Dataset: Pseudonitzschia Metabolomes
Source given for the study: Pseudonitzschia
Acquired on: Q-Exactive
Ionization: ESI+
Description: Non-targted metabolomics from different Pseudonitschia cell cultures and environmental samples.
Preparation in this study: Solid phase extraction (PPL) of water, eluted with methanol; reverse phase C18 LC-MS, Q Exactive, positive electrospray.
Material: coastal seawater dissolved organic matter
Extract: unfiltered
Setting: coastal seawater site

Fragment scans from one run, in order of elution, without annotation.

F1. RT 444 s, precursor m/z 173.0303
strong (>30%): 122.0193 150.0143
medium (5-30%): 99.0033 132.0036
weak (<5%): 97.0077 145.0354 173.0302

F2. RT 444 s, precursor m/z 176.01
strong (>30%): 106.9921 125.0027
medium (5-30%): 97.0077 148.0187 158.0032 166.0293 176.0136
weak (<5%): 78.9973 130.0080 138.0343

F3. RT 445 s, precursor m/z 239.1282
strong (>30%): 83.0858 107.0857 109.1014 111.0806 125.0963 153.0913 179.1070 181.0862 197.1175 239.1279
medium (5-30%): 93.0700 95.0493 113.0235 123.1169 127.1120 151.0757 151.1120 161.0964

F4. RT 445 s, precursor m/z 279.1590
strong (>30%): 279.1590
medium (5-30%): 86.0967 97.0649 107.0856 123.0807 135.0805 145.1015 149.0966 153.0548 173.0938 177.0913 201.1281 205.1224 219.1012 219.1382 233.1544 237.1488 261.1483

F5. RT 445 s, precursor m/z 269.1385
strong (>30%): 107.0857 149.0965 167.1071 177.0914 195.1019 251.1646 255.1230
medium (5-30%): 97.0650 109.0649 121.1014 125.0601 125.0963 135.0808 153.0912 159.0809 193.1223 237.1128 269.1373

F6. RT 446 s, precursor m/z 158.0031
strong (>30%): 97.0077 106.9920 125.0026
medium (5-30%): 78.9972
weak (<5%): 148.0186 158.0030

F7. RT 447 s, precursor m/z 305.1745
strong (>30%): 151.0757 305.1745
medium (5-30%): 109.0651 121.0650 123.0806 159.1171 161.0965 173.0965 189.1277 201.1277 203.1070 207.1386 231.1019 245.1540 259.1698 269.1545 273.0872 287.1642

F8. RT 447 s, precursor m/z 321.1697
strong (>30%): 95.0493 111.0807 113.0599 139.0756 157.0863 303.1588 321.1693
medium (5-30%): 93.0701 97.0650 107.0857 109.0653 119.0857 145.1014 159.1177 243.1385 257.1540 275.1645 285.1485

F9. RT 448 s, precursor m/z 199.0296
strong (>30%): 106.9920 125.0026 158.0030
medium (5-30%): 97.0077 176.0135
weak (<5%): 78.9972 130.0079 148.0186

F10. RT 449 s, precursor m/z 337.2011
strong (>30%): 97.0286 151.0757 235.1333 337.2013
medium (5-30%): 129.0548 175.1122 189.1278 207.1385 305.1745
weak (<5%): 123.0807 161.0965 179.0707 191.1432 217.1230 249.1123 287.1643 319.1903

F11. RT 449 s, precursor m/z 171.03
strong (>30%): 97.0078 120.0238 130.0082 148.0188
medium (5-30%): 78.9973
weak (<5%): 102.0131

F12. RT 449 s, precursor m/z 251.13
strong (>30%): 178.9715 222.9616
medium (5-30%): 194.9665 240.9720
weak (<5%): 111.0055 166.9717

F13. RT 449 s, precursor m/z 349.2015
strong (>30%): 349.2017
medium (5-30%): 95.0494 105.0702 107.0859 109.0650 119.0858 151.0759 159.1173 173.1333 177.0912 187.1125 189.1277 215.1074 271.1701 275.1280 313.1794 331.1534 331.1908

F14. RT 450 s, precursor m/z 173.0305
strong (>30%): 122.0194 150.0143
medium (5-30%): 99.0034 132.0037
weak (<5%): 97.0077 145.0355 173.0303

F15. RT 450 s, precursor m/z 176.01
strong (>30%): 106.9921 125.0027
medium (5-30%): 97.0078 148.0187 158.0032 166.0293 176.0137
weak (<5%): 78.9973 130.0080 138.0343

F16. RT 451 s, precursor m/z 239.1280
strong (>30%): 83.0858 105.0337 163.0757
medium (5-30%): 93.0701 95.0494 107.0857 109.1015 111.0806 113.0235 125.0964 133.1014 151.1121 153.0912 161.0965 179.1071 181.0863 197.1175 239.1276

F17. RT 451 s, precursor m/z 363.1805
strong (>30%): 119.0857 345.1703 363.1794
medium (5-30%): 79.0548 91.0545 93.0702 105.0701 107.0856 109.0650 129.0699 131.0855 143.0859 145.1011 157.1017 171.1171 299.1639 317.1753 327.1586

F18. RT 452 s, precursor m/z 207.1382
strong (>30%): 109.0651 111.0807 119.0857 147.1172 149.0965 151.0758 165.1277 171.1172 189.1278 207.1385
medium (5-30%): 97.0650 107.0857 121.1014 123.0807 133.1015 147.0807 161.0965 161.1329

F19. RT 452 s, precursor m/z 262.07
strong (>30%): 239.0498 257.0604
medium (5-30%): 97.0077 106.9924 125.0027 133.0651 213.0703 229.0655 262.0670
weak (<5%): 105.0702 107.0856 238.9467

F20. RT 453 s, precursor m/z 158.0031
strong (>30%): 97.0077 106.9920 125.0025
medium (5-30%): 78.9972
weak (<5%): 148.0186 158.0030

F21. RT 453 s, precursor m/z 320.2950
strong (>30%): 320.2950
medium (5-30%): 91.0544 228.2326
weak (<5%): 81.0701 95.0495 107.0855 145.1013 180.1023 284.1722 285.1483 302.1459 302.1805 303.1574

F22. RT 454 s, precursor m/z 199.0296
strong (>30%): 106.9920 125.0026 158.0031
medium (5-30%): 97.0077 176.0136
weak (<5%): 78.9972 130.0079 148.0186

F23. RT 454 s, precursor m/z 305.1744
strong (>30%): 95.0857 123.0807 305.1747
medium (5-30%): 81.0338 81.0703 107.0858 119.0859 151.0758 157.1016 159.1172 161.0965 203.1071 231.1019 245.1543 259.1696 263.0869 263.9895 287.1642

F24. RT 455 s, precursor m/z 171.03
strong (>30%): 97.0078 120.0238 130.0081 148.0187
medium (5-30%): 78.9973
weak (<5%): 102.0131

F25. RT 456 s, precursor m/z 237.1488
strong (>30%): 123.0807 237.1489
medium (5-30%): 93.0701 113.0599 124.0885 125.0963 135.1171 145.1014 149.1329 159.1172 163.1122 177.1277 192.9870 194.9665 195.9698 205.1227 219.1385
weak (<5%): 187.1121

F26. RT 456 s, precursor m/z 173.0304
strong (>30%): 122.0194 150.0143
medium (5-30%): 99.0034 132.0037
weak (<5%): 97.0077 145.0354 173.0303

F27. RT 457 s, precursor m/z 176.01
strong (>30%): 106.9921 125.0026
medium (5-30%): 97.0077 148.0186 158.0031 166.0293 176.0136
weak (<5%): 78.9973 130.0080 138.0343

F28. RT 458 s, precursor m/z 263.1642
strong (>30%): 263.1644
medium (5-30%): 105.0701 119.0856 133.1015 135.0806 143.0859 147.0807 157.1014 159.1169 161.0964 175.1125 185.1326 189.0912 203.1069 203.1435 207.1021 245.1167 245.1539

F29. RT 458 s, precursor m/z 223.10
strong (>30%): 178.9714 191.0705
medium (5-30%): 121.0286 147.0442 163.0756 166.9715 176.9809 194.9663 199.9968
weak (<5%): 107.0857 117.0699 149.0602 150.9763 163.1120 184.9817 194.9912 196.9819 205.1225

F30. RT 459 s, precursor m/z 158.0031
strong (>30%): 97.0076 106.9919 125.0025
medium (5-30%): 78.9972
weak (<5%): 148.0185 158.0029
